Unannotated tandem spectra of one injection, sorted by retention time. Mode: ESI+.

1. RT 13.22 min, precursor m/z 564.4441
```text
#1 111.1186;12
#2 125.0977;14
#3 155.1139;14
#4 163.1446;13
#5 202.1232;18
#6 252.2683;21
#7 264.2740;98
#8 265.2757;63
#9 282.2869;25
#10 347.3021;14
#11 429.3850;15
#12 544.5132;69
#13 545.5187;36
#14 548.4025;18
#15 561.4964;15
#16 562.4380;31
#17 562.5359;13
#18 564.4485;100
```

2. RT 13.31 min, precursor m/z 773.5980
```text
#1 174.0284;5
#2 187.0235;6
#3 250.2551;8
#4 262.2567;34
#5 263.2639;8
#6 433.2500;8
#7 590.5392;6
#8 591.5418;7
#9 695.4738;7
#10 733.5759;6
#11 734.5795;6
#12 752.6075;18
#13 753.6085;11
#14 755.5967;7
#15 770.6177;10
#16 771.5869;11
#17 771.6450;8
#18 773.5866;100
```

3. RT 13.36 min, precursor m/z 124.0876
```text
#1 95.6405;8
#2 124.0874;100
```

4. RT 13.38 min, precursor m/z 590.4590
```text
#1 142.9409;9
#2 217.2043;6
#3 221.1207;11
#4 264.2711;6
#5 294.1139;9
#6 295.1166;12
#7 308.1314;29
#8 364.1988;6
#9 378.2106;6
#10 379.2075;8
#11 392.2211;12
#12 575.4308;5
#13 587.4544;8
#14 587.4944;13
#15 587.5498;14
#16 588.4946;75
#17 588.5552;12
#18 590.4549;100
```

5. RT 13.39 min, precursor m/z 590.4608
```text
#1 293.1201;3
#2 294.1108;9
#3 295.1203;9
#4 308.1273;13
#5 309.1317;2
#6 323.1526;2
#7 350.1718;5
#8 364.1928;3
#9 378.2090;4
#10 392.2260;4
#11 406.2374;4
#12 420.2608;4
#13 490.3276;3
#14 575.4349;2
#15 587.4851;4
#16 587.5450;9
#17 588.4952;34
#18 590.4572;100
```

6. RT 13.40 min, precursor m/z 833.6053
```text
#1 81.0607;2
#2 87.0443;2
#3 101.0694;2
#4 121.1084;3
#5 176.1567;2
#6 197.0831;4
#7 216.1266;2
#8 258.0804;3
#9 633.4428;2
#10 666.4603;2
#11 700.7557;2
#12 725.9648;2
#13 769.5777;2
#14 815.5963;2
#15 830.6525;3
#16 831.6159;3
#17 831.6838;2
#18 833.6082;100
```

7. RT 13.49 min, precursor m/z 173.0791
```text
#1 128.0478;5
#2 129.1740;6
#3 130.0598;21
#4 131.0500;6
#5 173.0781;100
```

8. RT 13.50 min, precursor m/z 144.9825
```text
#1 86.0978;17
#2 95.8764;5
#3 121.9640;100
#4 123.9684;15
#5 131.9567;11
#6 144.9792;57
```

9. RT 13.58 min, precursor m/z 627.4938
```text
#1 109.0886;5
#2 170.1073;3
#3 171.1196;3
#4 175.1471;2
#5 178.1256;2
#6 185.1141;2
#7 326.1733;2
#8 329.2716;2
#9 341.3462;2
#10 345.1994;2
#11 347.2481;8
#12 361.3181;2
#13 386.2886;2
#14 437.2240;2
#15 548.1085;3
#16 605.3607;3
#17 625.4939;10
#18 627.4938;100
```

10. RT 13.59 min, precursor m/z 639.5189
```text
#1 108.0871;6
#2 152.9975;4
#3 179.1019;5
#4 213.0638;5
#5 228.1103;5
#6 284.2114;4
#7 301.2146;4
#8 318.2184;5
#9 358.2926;4
#10 563.4167;5
#11 586.4517;5
#12 618.4942;6
#13 619.4862;7
#14 625.5734;4
#15 636.5101;9
#16 637.5123;10
#17 637.5541;12
#18 639.5187;100
```

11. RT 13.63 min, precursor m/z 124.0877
```text
#1 123.0520;10
#2 123.0917;42
#3 123.9630;8
#4 124.0882;100
```

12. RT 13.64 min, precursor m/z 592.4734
```text
#1 142.9347;3
#2 188.1097;6
#3 189.1098;3
#4 202.1241;10
#5 313.2747;4
#6 351.2960;3
#7 385.1938;3
#8 404.3752;2
#9 490.3130;2
#10 519.4981;3
#11 548.4058;10
#12 563.4139;2
#13 574.5172;5
#14 576.4479;16
#15 577.4467;8
#16 590.4747;41
#17 590.5714;3
#18 592.4746;100
```

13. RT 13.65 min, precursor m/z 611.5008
```text
#1 140.0632;4
#2 216.0726;4
#3 230.9016;4
#4 263.1631;9
#5 264.1657;12
#6 310.3218;5
#7 328.3216;6
#8 432.7932;4
#9 501.4423;4
#10 511.4223;5
#11 550.6428;5
#12 605.0359;4
#13 605.7050;4
#14 608.4439;10
#15 608.4810;5
#16 608.5167;6
#17 609.4823;12
#18 611.5026;100
```

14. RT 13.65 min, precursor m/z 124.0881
```text
#1 81.0349;13
#2 124.0868;100
```

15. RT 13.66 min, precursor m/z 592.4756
```text
#1 124.0812;2
#2 142.9401;3
#3 202.1257;7
#4 214.1213;2
#5 217.1496;5
#6 489.4280;2
#7 512.2924;3
#8 533.4180;2
#9 548.4124;5
#10 549.3996;4
#11 564.4509;2
#12 571.5211;4
#13 576.4388;9
#14 577.4477;5
#15 589.4653;6
#16 590.4731;20
#17 590.5684;3
#18 592.4733;100
```

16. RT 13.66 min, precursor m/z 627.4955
```text
#1 137.1364;4
#2 201.1171;8
#3 202.1243;4
#4 216.1383;12
#5 217.0777;4
#6 217.1434;5
#7 236.1764;4
#8 263.2327;4
#9 319.2251;10
#10 347.2549;6
#11 351.1790;4
#12 558.0820;4
#13 589.4591;5
#14 624.4724;4
#15 625.3799;4
#16 625.4788;21
#17 625.5719;7
#18 627.4914;100
```

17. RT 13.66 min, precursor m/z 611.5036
```text
#1 100.0850;5
#2 148.1266;3
#3 178.1635;3
#4 195.1023;4
#5 204.1008;3
#6 263.1592;13
#7 264.2375;5
#8 329.1630;5
#9 333.2139;4
#10 369.3205;4
#11 486.3629;4
#12 590.5455;5
#13 608.4144;4
#14 608.5004;9
#15 609.4863;15
#16 609.5746;5
#17 609.7319;6
#18 611.5034;100
```

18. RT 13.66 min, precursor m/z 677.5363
```text
#1 115.0411;6
#2 202.1251;10
#3 283.2507;6
#4 337.2358;10
#5 339.2494;6
#6 361.3603;5
#7 365.3148;8
#8 383.3327;48
#9 384.3393;7
#10 511.3151;8
#11 647.5174;9
#12 673.5635;5
#13 673.9813;6
#14 674.4777;5
#15 674.5428;21
#16 675.4559;6
#17 675.5922;8
#18 677.5342;100
```

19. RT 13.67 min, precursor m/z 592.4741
```text
#1 142.9393;6
#2 174.0957;4
#3 179.1840;3
#4 202.1257;4
#5 225.1138;3
#6 230.1567;3
#7 311.3021;3
#8 510.3884;3
#9 548.4084;6
#10 576.4417;8
#11 577.4402;8
#12 578.5078;3
#13 589.4523;8
#14 589.5143;6
#15 589.5767;5
#16 590.4115;4
#17 590.4741;46
#18 592.4722;100
```

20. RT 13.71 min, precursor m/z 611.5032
```text
#1 132.8482;9
#2 135.1187;7
#3 149.1358;9
#4 220.2157;8
#5 255.2097;10
#6 322.2833;7
#7 371.0959;7
#8 404.3664;7
#9 471.3828;7
#10 569.4961;8
#11 598.5248;8
#12 606.3714;9
#13 608.4280;13
#14 608.4868;14
#15 608.5575;10
#16 609.4373;7
#17 609.4924;59
#18 611.5003;100
```

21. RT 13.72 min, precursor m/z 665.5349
```text
#1 109.0280;3
#2 145.0603;1
#3 243.2072;1
#4 273.1230;2
#5 295.1964;2
#6 359.2180;1
#7 429.8029;1
#8 431.3188;1
#9 571.5084;4
#10 617.5424;2
#11 646.4893;3
#12 646.5798;2
#13 661.3641;2
#14 662.4709;3
#15 662.5118;4
#16 662.5466;4
#17 663.5126;6
#18 665.5361;100
```

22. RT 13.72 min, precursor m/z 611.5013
```text
#1 163.1432;4
#2 191.1463;4
#3 219.1745;4
#4 223.1357;5
#5 316.1919;4
#6 325.2907;4
#7 345.1942;4
#8 353.2620;4
#9 384.3438;4
#10 423.3493;4
#11 427.3498;4
#12 429.1674;4
#13 469.9172;4
#14 608.4297;4
#15 609.3661;4
#16 609.4214;6
#17 609.4744;11
#18 611.5016;100
```

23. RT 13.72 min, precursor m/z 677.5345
```text
#1 161.1076;4
#2 194.1010;5
#3 202.1260;13
#4 237.1842;5
#5 250.1098;6
#6 290.2230;7
#7 341.3959;5
#8 353.1470;4
#9 355.1153;4
#10 383.3248;18
#11 384.3362;6
#12 430.3626;4
#13 607.5407;9
#14 611.9585;5
#15 674.5432;10
#16 675.4184;6
#17 675.5186;21
#18 677.5357;100
```

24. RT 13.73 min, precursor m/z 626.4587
```text
#1 81.0724;5
#2 133.1015;6
#3 163.0746;5
#4 172.0797;8
#5 173.0830;6
#6 201.1178;29
#7 202.1207;6
#8 203.1285;8
#9 216.1391;100
#10 217.1460;29
#11 271.2439;8
#12 321.2457;6
#13 336.1784;5
#14 409.3147;11
#15 560.4855;12
#16 608.5588;6
#17 623.4958;6
#18 626.4658;20
```

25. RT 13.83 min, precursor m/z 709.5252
```text
#1 134.1024;3
#2 176.1408;4
#3 189.1667;3
#4 211.1504;4
#5 251.1925;3
#6 263.2365;3
#7 313.2799;4
#8 453.2568;3
#9 466.1569;3
#10 589.8077;3
#11 612.4138;3
#12 705.8774;5
#13 706.5295;5
#14 706.5699;10
#15 706.9642;5
#16 707.5069;8
#17 707.5994;11
#18 709.5229;100
```

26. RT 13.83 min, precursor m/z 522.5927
```text
#1 101.0720;4
#2 124.0846;4
#3 254.2488;2
#4 257.2141;2
#5 257.2614;3
#6 264.2678;25
#7 265.2705;8
#8 270.3130;5
#9 283.2818;2
#10 292.2659;2
#11 294.2790;2
#12 313.2753;3
#13 502.4720;2
#14 519.4120;3
#15 520.4343;3
#16 520.5128;16
#17 520.9963;2
#18 522.5989;100
```

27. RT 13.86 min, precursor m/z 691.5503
```text
#1 101.0720;2
#2 175.0312;1
#3 236.1471;2
#4 293.8222;1
#5 351.7449;1
#6 353.2675;3
#7 354.2657;1
#8 358.3042;2
#9 375.2205;1
#10 375.2900;1
#11 415.2814;5
#12 496.3447;1
#13 591.3069;1
#14 688.5344;2
#15 688.5894;1
#16 689.5157;3
#17 689.5513;3
#18 691.5477;100
```

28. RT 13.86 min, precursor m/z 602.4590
```text
#1 279.1137;4
#2 292.1310;5
#3 308.1677;5
#4 309.1381;4
#5 321.1447;16
#6 322.1455;11
#7 323.1493;8
#8 327.2378;5
#9 334.1503;4
#10 363.1770;6
#11 376.1903;6
#12 378.2120;4
#13 460.2739;4
#14 572.4126;7
#15 587.4316;7
#16 599.5153;11
#17 600.4851;5
#18 602.4551;100
```

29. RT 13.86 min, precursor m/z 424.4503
```text
#1 138.0649;12
#2 172.1702;6
#3 179.1083;6
#4 184.0821;6
#5 200.1204;5
#6 228.2323;11
#7 233.2663;3
#8 255.2494;6
#9 258.7466;6
#10 261.0804;5
#11 355.2662;7
#12 384.2367;8
#13 403.9854;4
#14 404.2654;9
#15 422.3477;7
#16 424.4545;100
```

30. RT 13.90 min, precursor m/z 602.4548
```text
#1 281.0952;4
#2 293.1376;6
#3 295.1500;5
#4 305.2356;5
#5 305.7002;5
#6 321.1361;15
#7 322.1460;5
#8 347.2558;6
#9 348.1677;8
#10 362.1726;5
#11 376.1969;8
#12 446.2688;6
#13 447.2759;7
#14 475.3137;7
#15 599.5110;8
#16 599.5394;7
#17 600.5177;8
#18 602.4579;100
```

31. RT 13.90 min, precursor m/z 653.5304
```text
#1 118.0873;2
#2 227.0341;2
#3 259.1979;2
#4 275.1741;2
#5 346.2520;3
#6 396.3444;3
#7 459.3957;2
#8 478.5078;3
#9 572.5235;2
#10 586.5118;3
#11 587.5146;4
#12 616.5427;4
#13 620.4004;2
#14 650.4783;4
#15 650.7111;2
#16 651.5003;11
#17 651.5730;4
#18 653.5278;100
```

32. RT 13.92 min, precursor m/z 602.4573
```text
#1 149.1361;7
#2 215.0270;8
#3 293.1385;13
#4 308.1318;7
#5 315.1706;7
#6 321.1357;15
#7 322.1449;10
#8 327.2292;9
#9 369.3616;7
#10 446.2681;8
#11 460.2948;7
#12 502.3208;9
#13 582.4924;8
#14 599.4658;9
#15 599.5254;19
#16 600.4708;8
#17 600.5221;14
#18 602.4581;100
```

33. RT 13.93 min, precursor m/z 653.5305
```text
#1 135.1108;3
#2 173.1373;2
#3 187.1466;2
#4 203.0167;3
#5 289.1899;2
#6 326.2188;2
#7 351.1844;2
#8 354.3149;2
#9 375.2960;2
#10 423.3463;2
#11 509.4545;2
#12 586.5248;4
#13 647.2395;2
#14 650.2899;3
#15 650.4930;4
#16 651.4674;4
#17 651.5101;10
#18 653.5303;100
```

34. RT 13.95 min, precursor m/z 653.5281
```text
#1 111.0819;4
#2 123.1171;4
#3 164.9174;3
#4 246.2234;3
#5 247.1246;3
#6 261.1814;4
#7 351.2751;4
#8 482.5026;3
#9 527.9904;4
#10 586.5082;4
#11 587.5105;3
#12 587.5533;4
#13 634.5707;4
#14 650.4832;4
#15 650.5644;3
#16 651.4482;3
#17 651.4971;6
#18 653.5335;100
```

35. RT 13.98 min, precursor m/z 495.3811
```text
#1 243.1180;10
#2 244.1351;16
#3 301.1823;10
#4 347.6749;11
#5 492.2933;10
#6 492.3827;7
#7 495.3748;100
```

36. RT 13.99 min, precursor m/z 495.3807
```text
#1 207.1040;8
#2 258.1501;6
#3 363.7289;7
#4 399.2448;7
#5 414.3228;8
#6 449.3857;5
#7 453.3344;6
#8 476.4145;9
#9 493.3149;8
#10 493.8412;5
#11 495.3736;100
```

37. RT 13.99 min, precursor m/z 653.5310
```text
#1 115.0354;5
#2 121.0644;4
#3 171.0813;6
#4 172.0188;5
#5 179.1039;4
#6 219.1985;5
#7 241.1917;5
#8 281.2785;6
#9 298.2795;10
#10 307.2545;5
#11 353.2687;15
#12 390.4548;6
#13 552.4934;6
#14 561.4933;4
#15 635.5660;3
#16 650.5165;3
#17 651.4830;9
#18 653.5316;100
```

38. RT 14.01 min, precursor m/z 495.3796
```text
#1 166.0974;5
#2 180.1043;5
#3 208.8805;5
#4 337.8063;2
#5 474.4080;3
#6 475.3781;4
#7 475.4081;5
#8 477.4596;3
#9 478.4916;3
#10 487.8189;3
#11 492.3774;5
#12 493.3868;4
#13 495.3794;100
```

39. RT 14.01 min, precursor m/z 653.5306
```text
#1 115.0426;3
#2 178.1063;3
#3 227.1269;3
#4 239.2379;3
#5 265.2748;3
#6 325.2552;3
#7 330.2265;3
#8 338.1686;3
#9 399.3658;4
#10 410.3566;3
#11 502.3370;3
#12 525.3359;3
#13 634.5870;5
#14 650.3663;3
#15 650.3997;3
#16 651.4800;5
#17 651.6926;3
#18 653.5320;100
```

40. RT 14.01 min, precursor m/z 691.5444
```text
#1 195.0724;5
#2 201.1264;3
#3 214.1700;2
#4 217.0741;4
#5 217.1741;3
#6 444.3503;4
#7 466.3013;6
#8 470.2992;3
#9 471.4886;3
#10 599.4929;4
#11 622.0078;4
#12 656.6042;3
#13 657.5140;3
#14 660.4568;3
#15 677.5052;3
#16 688.5302;7
#17 689.5420;5
#18 691.5456;100
```

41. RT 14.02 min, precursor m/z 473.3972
```text
#1 83.0793;5
#2 95.0869;6
#3 137.0927;4
#4 141.1649;5
#5 149.0966;7
#6 154.0912;4
#7 165.0933;40
#8 166.1012;4
#9 167.0911;3
#10 189.0959;5
#11 195.1042;5
#12 207.1020;100
#13 208.1078;15
#14 227.0499;4
#15 315.1555;2
#16 431.3838;4
#17 471.3465;3
#18 473.3982;59
```

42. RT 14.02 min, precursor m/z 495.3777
```text
#1 165.0906;5
#2 166.0975;6
#3 167.0967;6
#4 187.0350;4
#5 209.1053;6
#6 225.0374;3
#7 308.8143;5
#8 335.0654;4
#9 354.8331;5
#10 426.7932;4
#11 445.0134;5
#12 475.4031;8
#13 476.4221;6
#14 495.3819;100
```

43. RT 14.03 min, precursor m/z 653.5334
```text
#1 123.1148;4
#2 149.1235;4
#3 165.0910;3
#4 171.0175;4
#5 194.1280;3
#6 197.1131;3
#7 264.1876;3
#8 282.9487;4
#9 287.9941;3
#10 346.2114;3
#11 353.2722;3
#12 354.2607;3
#13 531.8718;3
#14 561.4883;3
#15 587.5169;4
#16 651.4984;8
#17 651.5756;4
#18 653.5338;100
```

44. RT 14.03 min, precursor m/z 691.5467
```text
#1 139.1107;5
#2 177.1597;4
#3 193.1443;6
#4 224.1582;3
#5 266.2974;5
#6 353.2730;4
#7 364.2230;3
#8 372.3243;4
#9 412.3437;4
#10 414.2794;4
#11 543.3165;3
#12 559.4861;3
#13 671.5072;3
#14 672.6106;3
#15 687.5601;4
#16 688.4582;5
#17 688.5135;4
#18 691.5526;100
```

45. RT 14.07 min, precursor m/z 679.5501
```text
#1 83.0872;2
#2 90.0564;3
#3 132.0917;2
#4 147.1141;3
#5 203.1361;3
#6 207.2084;2
#7 262.2552;4
#8 274.9336;4
#9 280.2589;2
#10 339.2590;2
#11 369.3942;3
#12 608.5606;4
#13 643.4606;3
#14 660.5876;3
#15 672.1720;2
#16 676.5416;3
#17 677.5068;7
#18 679.5492;100
```

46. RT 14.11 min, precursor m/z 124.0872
```text
#1 84.0647;6
#2 124.0867;100
```

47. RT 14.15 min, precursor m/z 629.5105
```text
#1 124.0825;5
#2 130.0931;5
#3 161.1369;4
#4 261.1519;4
#5 296.2818;4
#6 315.1003;5
#7 347.2645;10
#8 349.2616;6
#9 383.2180;4
#10 536.4997;5
#11 562.5043;15
#12 570.4537;4
#13 608.5694;4
#14 626.4743;12
#15 627.4377;5
#16 627.4981;19
#17 627.5443;12
#18 629.5063;100
```

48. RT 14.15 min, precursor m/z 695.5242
```text
#1 177.1216;9
#2 187.1455;6
#3 205.0349;7
#4 245.1909;10
#5 279.2506;10
#6 371.2259;7
#7 415.2821;11
#8 416.2831;6
#9 551.3634;6
#10 599.4894;6
#11 634.4194;6
#12 677.5073;14
#13 678.5275;8
#14 692.4865;6
#15 692.5603;8
#16 693.5219;9
#17 693.7229;7
#18 695.5243;100
```

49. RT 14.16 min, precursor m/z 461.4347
```text
#1 85.1031;4
#2 99.1156;4
#3 111.0453;8
#4 125.1361;5
#5 264.1400;2
#6 298.0631;2
#7 319.2190;2
#8 350.3752;4
#9 435.3310;2
#10 459.1370;3
#11 459.2975;2
#12 459.3275;2
#13 459.5611;3
#14 461.4366;100
```

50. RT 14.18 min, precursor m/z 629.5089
```text
#1 121.1031;2
#2 207.0268;2
#3 219.1534;2
#4 308.2977;2
#5 328.2477;4
#6 329.2411;2
#7 347.2581;4
#8 347.2971;2
#9 348.2603;3
#10 349.2575;2
#11 350.2727;2
#12 517.4683;2
#13 562.5070;3
#14 611.5383;2
#15 615.4835;2
#16 626.5015;3
#17 627.4996;12
#18 629.5105;100
```

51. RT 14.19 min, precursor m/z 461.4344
```text
#1 111.0427;5
#2 138.0828;5
#3 157.9988;4
#4 229.1370;3
#5 253.2206;4
#6 253.7823;5
#7 299.2664;3
#8 336.7718;5
#9 401.8390;4
#10 459.2879;5
#11 459.3845;3
#12 461.4370;100
```

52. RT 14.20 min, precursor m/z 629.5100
```text
#1 81.0315;2
#2 121.0935;4
#3 123.1125;3
#4 191.1722;2
#5 217.1029;2
#6 231.1105;3
#7 297.0715;3
#8 319.2344;2
#9 323.2553;3
#10 339.1449;2
#11 347.2591;5
#12 348.1288;2
#13 545.5289;2
#14 562.5233;4
#15 626.4664;7
#16 626.7819;2
#17 627.4793;13
#18 629.5082;100
```

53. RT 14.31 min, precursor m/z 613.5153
```text
#1 90.9743;4
#2 101.0654;5
#3 123.0116;8
#4 145.1031;5
#5 149.0908;5
#6 223.1398;7
#7 227.0268;5
#8 240.0906;8
#9 263.1630;10
#10 282.2769;7
#11 286.2585;5
#12 289.2444;5
#13 430.2284;5
#14 465.1812;5
#15 592.5629;9
#16 601.4402;5
#17 611.4829;5
#18 613.5135;100
```

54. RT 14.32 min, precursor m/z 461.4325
```text
#1 162.0765;5
#2 216.1139;8
#3 225.2246;4
#4 281.2424;5
#5 299.2535;4
#6 445.4513;4
#7 458.3188;5
#8 459.2680;6
#9 459.3220;8
#10 461.4333;100
```

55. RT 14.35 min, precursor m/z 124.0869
```text
#1 123.0569;5
#2 123.0909;23
#3 123.9643;6
#4 124.0273;6
#5 124.0868;100
#6 124.1151;7
```

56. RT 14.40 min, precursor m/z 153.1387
```text
#1 152.0854;10
#2 152.1034;6
#3 152.1221;6
#4 152.1408;4
#5 153.0667;9
#6 153.1064;13
#7 153.1382;100
```

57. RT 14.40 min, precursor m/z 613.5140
```text
#1 213.1676;6
#2 216.1349;4
#3 217.1135;4
#4 243.1063;5
#5 263.1635;4
#6 285.0125;5
#7 342.2881;4
#8 355.0741;4
#9 387.1913;5
#10 401.1805;4
#11 419.2454;5
#12 473.3837;4
#13 579.1320;4
#14 610.4788;7
#15 611.5020;15
#16 611.5510;5
#17 611.7698;4
#18 613.5141;100
```

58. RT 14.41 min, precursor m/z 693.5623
```text
#1 111.1153;2
#2 133.1003;1
#3 173.1296;2
#4 195.0754;2
#5 240.1198;2
#6 287.2433;2
#7 353.2589;3
#8 369.3513;2
#9 415.2863;5
#10 454.9694;2
#11 497.3506;2
#12 505.3095;2
#13 654.0699;2
#14 680.8149;2
#15 690.5490;3
#16 691.4584;3
#17 691.5643;4
#18 693.5615;100
```

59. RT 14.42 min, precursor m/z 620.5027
```text
#1 188.1137;3
#2 202.1242;3
#3 217.1514;4
#4 464.5233;3
#5 552.8792;3
#6 574.4613;4
#7 576.4376;9
#8 577.4478;9
#9 590.4606;4
#10 591.4554;3
#11 592.4584;4
#12 593.4507;3
#13 604.4783;14
#14 605.4600;6
#15 617.5990;3
#16 618.4390;7
#17 618.4804;10
#18 620.4990;100
```

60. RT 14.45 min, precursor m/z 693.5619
```text
#1 353.2647;2
#2 415.2760;1
#3 691.4597;1
#4 691.5593;1
#5 693.5636;100
```

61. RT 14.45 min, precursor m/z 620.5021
```text
#1 146.0679;2
#2 188.1059;5
#3 202.1235;3
#4 267.1023;2
#5 269.1804;3
#6 549.4171;2
#7 560.4409;2
#8 575.4625;2
#9 576.4345;9
#10 577.4565;2
#11 592.4775;3
#12 604.4720;14
#13 605.4788;6
#14 617.5415;4
#15 618.4446;4
#16 618.4792;6
#17 618.5505;3
#18 620.5015;100
```

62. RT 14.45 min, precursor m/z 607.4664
```text
#1 173.1187;12
#2 262.2522;23
#3 325.2210;11
#4 327.2311;61
#5 328.2393;23
#6 329.2449;16
#7 330.2324;12
#8 341.3462;12
#9 367.3682;23
#10 405.3708;12
#11 432.2645;11
#12 563.4517;11
#13 590.5503;30
#14 604.4146;23
#15 604.4864;14
#16 605.5129;26
#17 605.5712;19
#18 607.4720;100
```

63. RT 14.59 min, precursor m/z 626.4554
```text
#1 174.0936;2
#2 175.0987;4
#3 188.1065;5
#4 189.0779;6
#5 204.1028;41
#6 205.1983;2
#7 217.1052;4
#8 232.1330;100
#9 233.1358;15
#10 369.3471;3
#11 610.4260;4
#12 611.4269;3
#13 623.5169;2
#14 624.5034;2
#15 626.4567;93
```

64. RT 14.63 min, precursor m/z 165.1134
```text
#1 83.0553;14
#2 84.0411;7
#3 119.0577;8
#4 120.0799;7
#5 122.0822;6
#6 123.0936;20
#7 124.0852;78
#8 125.0819;4
#9 137.0907;6
#10 145.0754;4
#11 148.0919;10
#12 148.9799;8
#13 149.0995;12
#14 165.1159;100
```

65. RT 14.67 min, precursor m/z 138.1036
```text
#1 124.0890;5
#2 138.1027;100
```

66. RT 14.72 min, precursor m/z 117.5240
```text
#1 76.9419;83
#2 106.9504;100
```

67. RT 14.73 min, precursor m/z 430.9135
```text
#1 80.9474;11
#2 158.9631;9
#3 184.8917;15
#4 206.9335;10
#5 226.9547;100
#6 227.0375;7
#7 256.9577;9
#8 294.9374;14
#9 304.8993;11
#10 320.8628;9
#11 327.8088;8
#12 347.8304;15
#13 353.0748;9
#14 362.9044;8
#15 384.0395;9
#16 385.7989;9
#17 391.8254;9
```

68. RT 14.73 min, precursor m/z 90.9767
```text
#1 88.0047;100
#2 90.9803;37
```

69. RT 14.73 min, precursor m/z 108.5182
```text
#1 96.0089;51
#2 97.0128;42
#3 106.0165;100
```

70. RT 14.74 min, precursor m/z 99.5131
```text
#1 74.9389;3
#2 78.9992;9
#3 88.0042;22
#4 89.0031;4
#5 92.9423;2
#6 96.0179;6
#7 97.0098;100
#8 97.0774;4
#9 97.1228;4
#10 98.0019;4
```

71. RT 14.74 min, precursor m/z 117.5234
```text
#1 74.9389;24
#2 76.9336;100
#3 86.9444;21
#4 94.9449;20
#5 104.9414;23
#6 112.9539;40
```

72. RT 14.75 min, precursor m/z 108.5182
```text
#1 97.0069;100
#2 98.0151;89
#3 102.9469;33
#4 106.0151;100
```

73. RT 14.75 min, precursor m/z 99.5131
```text
#1 74.9408;3
#2 79.0003;4
#3 87.0042;2
#4 88.0047;27
#5 92.9497;5
#6 97.0095;100
#7 97.0977;4
#8 97.9906;2
#9 98.0094;7
```

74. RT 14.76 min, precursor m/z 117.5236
```text
#1 74.9291;16
#2 76.9333;100
#3 92.9476;12
#4 94.9342;15
#5 94.9474;23
#6 95.9485;10
#7 98.9501;11
#8 111.0162;11
#9 112.9547;7
#10 114.9408;7
#11 114.9587;9
#12 115.9606;10
```

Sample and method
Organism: Mus musculus
Instrument: maXis
Preparation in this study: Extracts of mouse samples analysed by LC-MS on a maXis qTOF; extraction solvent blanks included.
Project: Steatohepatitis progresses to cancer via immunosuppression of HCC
